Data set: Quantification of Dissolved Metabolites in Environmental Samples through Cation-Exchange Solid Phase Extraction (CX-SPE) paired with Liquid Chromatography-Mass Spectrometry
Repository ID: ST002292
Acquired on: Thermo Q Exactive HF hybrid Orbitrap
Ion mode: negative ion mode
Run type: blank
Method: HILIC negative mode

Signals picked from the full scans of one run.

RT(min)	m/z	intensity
9.20	61.987	2.1e6
9.22	171.066	4.5e5
9.31	61.987	2.0e6
9.42	187.097	7.8e5
9.47	246.058	3.9e5
9.48	208.935	9.1e5
9.50	88.003	1.1e6
9.58	145.051	5.7e5
9.58	65.013	5.5e5
9.59	80.964	3.3e6
9.61	110.975	1.2e6
9.66	179.035	7.6e5
9.79	95.979	1.3e6
9.86	248.974	2.8e7
9.86	166.054	2.6e7
9.86	61.987	1.5e7
9.86	107.035	6.2e6
9.86	132.056	2.9e6
9.86	121.051	2.5e6
9.86	200.002	1.8e6
9.86	145.051	1.6e6
9.86	131.036	1.5e6
9.86	82.040	1.2e6
9.86	168.050	1.2e6
9.86	133.051	1.1e6
9.86	199.007	1.1e6
9.86	171.067	1.1e6
9.86	66.009	9.5e5
9.86	163.062	9.3e5
9.86	148.051	8.9e5
9.86	118.040	8.9e5
9.86	157.051	8.9e5
9.86	159.067	8.6e5
9.86	90.009	8.5e5
9.86	134.035	8.3e5
9.86	122.035	8.0e5
9.86	120.056	7.8e5
9.86	147.067	7.7e5
9.86	139.965	7.2e5
9.86	136.051	6.8e5
